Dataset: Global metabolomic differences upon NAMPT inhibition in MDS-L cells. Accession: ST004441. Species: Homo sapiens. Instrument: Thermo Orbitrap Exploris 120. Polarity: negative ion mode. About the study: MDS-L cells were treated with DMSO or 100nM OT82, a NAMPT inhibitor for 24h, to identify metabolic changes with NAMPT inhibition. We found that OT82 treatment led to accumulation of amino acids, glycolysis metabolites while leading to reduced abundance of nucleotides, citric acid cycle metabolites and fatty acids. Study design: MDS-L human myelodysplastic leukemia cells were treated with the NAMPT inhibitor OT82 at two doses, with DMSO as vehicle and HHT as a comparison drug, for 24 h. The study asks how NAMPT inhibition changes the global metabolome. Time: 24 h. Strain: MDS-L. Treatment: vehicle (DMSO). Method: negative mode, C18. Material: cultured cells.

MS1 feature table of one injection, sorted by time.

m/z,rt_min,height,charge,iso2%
309.280,3.69,1.2e5,-,-
116.903,3.69,4.4e4,-,-
343.171,3.70,2.3e5,-,-
254.852,3.70,7.2e4,-,-
118.970,3.70,7.1e4,-,-
136.893,3.70,5.4e4,-,-
147.947,3.70,4.6e4,-,-
397.254,3.70,4.6e4,-,-
861.549,3.70,4.3e4,-,-
82.029,3.70,2.8e4,-,-
258.864,3.70,1.2e5,-,-
272.820,3.70,5.0e4,-,-
653.459,3.70,4.5e4,-,-
399.975,3.70,4.4e4,-,-
116.964,3.71,6.2e4,-,-
116.894,3.71,5.4e4,-,-
135.042,3.71,5.1e4,-,-
116.896,3.71,4.6e4,-,-
130.957,3.71,3.5e4,-,-
101.024,3.71,2.4e5,-,-
199.851,3.71,5.9e4,-,-
215.859,3.71,5.8e4,-,-
115.950,3.71,4.5e4,-,-
222.125,3.72,6.6e4,-,-
525.201,3.72,5.9e4,-,-
83.025,3.73,9.7e4,-,-
126.905,3.73,4.3e4,-,-
93.021,3.73,1.7e5,-,-
201.957,3.73,2.5e5,-,-
467.287,3.73,1.4e5,-,-
425.185,3.73,1.4e5,-,-
240.077,3.73,1.3e5,-,-
245.067,3.73,1.2e5,-,-
306.197,3.73,8.3e4,-,-
237.098,3.73,7.8e4,-,-
348.203,3.73,5.4e4,-,-
286.986,3.73,5.2e4,-,-
196.029,3.73,5.1e4,-,-
156.997,3.73,4.2e4,-,-
227.041,3.73,4.2e4,-,-
227.015,3.73,3.7e4,-,-
124.002,3.73,3.7e4,-,-
79.018,3.73,3.3e4,-,-
82.954,3.74,2.5e5,-,-
198.932,3.74,1.4e5,-,-
346.993,3.74,7.7e4,-,-
366.217,3.74,6.4e4,-,-
97.931,3.74,5.0e4,-,-
367.270,3.74,4.6e4,-,-
243.051,3.74,4.4e4,-,-
392.317,3.74,4.2e4,-,-
407.266,3.74,4.0e4,-,-
94.981,3.74,3.5e5,-,-
165.019,3.74,3.0e5,-,-
255.088,3.74,1.7e5,-,-
207.106,3.74,1.5e5,-,-
72.993,3.74,1.5e5,-,-
159.030,3.74,9.3e4,-,-
431.320,3.74,7.2e4,-,-
101.934,3.74,7.1e4,-,-
139.038,3.74,6.1e4,-,-
617.482,3.74,6.1e4,-,-
257.067,3.74,5.7e4,-,-
158.386,3.74,5.6e4,-,-
359.135,3.74,5.0e4,-,-
85.004,3.74,4.4e4,-,-
333.119,3.74,4.3e4,-,-
210.044,3.75,3.9e5,-,-
285.083,3.75,3.5e5,-,-
473.385,3.75,3.2e5,1,-
175.061,3.75,2.9e5,-,-
217.072,3.75,2.3e5,-,-
566.188,3.75,2.3e5,-,-
227.093,3.75,2.0e5,-,-
140.986,3.75,1.9e5,-,-
97.066,3.75,1.8e5,-,-
152.986,3.75,1.8e5,-,-
174.887,3.75,1.8e5,-,-
876.507,3.75,1.8e5,1,-
365.164,3.75,1.8e5,-,-
243.087,3.75,1.7e5,-,-
257.846,3.75,1.6e5,-,-
229.072,3.75,1.5e5,-,-
144.923,3.75,1.5e5,-,-
275.114,3.75,1.2e5,-,-
453.271,3.75,1.2e5,-,-
392.309,3.75,1.1e5,-,-
163.040,3.75,1.1e5,-,-
185.046,3.75,9.6e4,-,-
289.093,3.75,9.4e4,-,-
245.139,3.75,9.3e4,-,-
199.061,3.75,8.7e4,-,-
157.886,3.75,8.4e4,-,-
127.077,3.75,8.3e4,-,-
143.035,3.75,7.6e4,-,-
373.023,3.75,7.2e4,-,-
158.082,3.75,7.0e4,-,-
145.087,3.75,6.6e4,-,-
285.098,3.75,6.5e4,-,-
93.001,3.75,6.4e4,-,-
898.491,3.75,6.2e4,-,-
347.135,3.75,5.7e4,-,-
597.368,3.75,5.7e4,-,-
227.056,3.75,5.6e4,-,-
484.229,3.75,5.5e4,-,-
145.014,3.75,4.9e4,-,-
863.566,3.75,3.7e5,1,-
883.534,3.75,3.7e5,1,-
273.098,3.75,3.1e5,-,-
833.518,3.75,2.4e5,1,-
179.035,3.75,2.2e5,-,-
168.034,3.75,1.9e5,-,-
143.071,3.75,1.9e5,-,-
259.082,3.75,1.7e5,-,-
213.077,3.75,1.7e5,-,-
189.040,3.75,1.7e5,-,-
287.114,3.75,1.7e5,-,-
231.124,3.75,1.5e5,-,-
261.098,3.75,1.4e5,-,-
403.325,3.75,1.4e5,-,-
289.129,3.75,1.4e5,-,-
102.020,3.75,1.3e5,-,-
449.294,3.75,1.2e5,-,-
579.358,3.75,1.2e5,-,-
201.040,3.75,1.2e5,-,-
154.966,3.75,1.2e5,-,-
745.503,3.75,1.1e5,-,-
315.145,3.75,1.1e5,-,-
594.376,3.75,1.1e5,-,-
577.433,3.75,1.1e5,-,-
181.014,3.75,1.0e5,-,-
132.030,3.75,1.0e5,-,-
303.109,3.75,1.0e5,-,-
317.124,3.75,9.7e4,-,-
861.550,3.75,9.3e4,-,-
257.139,3.75,8.7e4,-,-
367.358,3.75,8.4e4,-,-
146.046,3.75,8.4e4,-,-
271.082,3.75,8.3e4,-,-
711.479,3.75,8.3e4,-,-
184.916,3.75,8.1e4,-,-
136.862,3.75,8.1e4,-,-
171.048,3.75,8.0e4,-,-
247.119,3.75,7.8e4,-,-
79.030,3.75,7.7e4,-,-
272.971,3.75,7.7e4,-,-
383.317,3.75,7.6e4,-,-
411.170,3.75,7.6e4,-,-
459.045,3.75,7.6e4,-,-
233.103,3.75,7.6e4,-,-
183.066,3.75,7.4e4,-,-
194.049,3.75,7.3e4,-,-
301.093,3.75,7.3e4,-,-
275.150,3.75,6.7e4,-,-
433.336,3.75,6.6e4,-,-
299.114,3.75,6.5e4,-,-
144.067,3.75,6.5e4,-,-
345.028,3.75,6.2e4,-,-
83.050,3.75,6.2e4,-,-
317.088,3.75,6.2e4,-,-
409.311,3.75,5.9e4,-,-
205.072,3.75,5.8e4,-,-
212.999,3.75,5.7e4,-,-
303.145,3.75,5.7e4,-,-
347.171,3.75,5.7e4,-,-
909.550,3.75,5.6e4,-,-
277.129,3.75,5.4e4,-,-
343.140,3.75,5.1e4,-,-
289.166,3.75,5.0e4,-,-
225.113,3.75,4.7e4,-,-
202.929,3.75,4.1e4,-,-
702.597,3.75,4.0e4,-,-
213.041,3.75,3.9e4,-,-
136.991,3.75,3.7e4,-,-
253.217,3.75,3.6e4,-,-
343.177,3.75,3.5e4,-,-
103.004,3.76,3.1e5,-,-
129.056,3.76,3.1e5,-,-
259.119,3.76,3.0e5,-,-
201.077,3.76,2.8e5,-,-
131.035,3.76,2.8e5,-,-
786.529,3.76,2.6e5,1,-
172.958,3.76,2.5e5,-,-
203.056,3.76,2.5e5,-,-
187.061,3.76,2.4e5,-,-
227.961,3.76,2.3e5,-,-
810.529,3.76,2.3e5,1,-
257.103,3.76,2.2e5,-,-
273.134,3.76,2.1e5,-,-
137.036,3.76,2.0e5,-,-
247.082,3.76,2.0e5,-,-
138.971,3.76,1.9e5,-,-
121.030,3.76,1.9e5,-,-
215.056,3.76,1.9e5,-,-
185.082,3.76,1.9e5,-,-
887.565,3.76,1.8e5,1,29
189.077,3.76,1.6e5,-,-
229.108,3.76,1.6e5,-,-
241.108,3.76,1.5e5,-,-
807.503,3.76,1.5e5,1,-
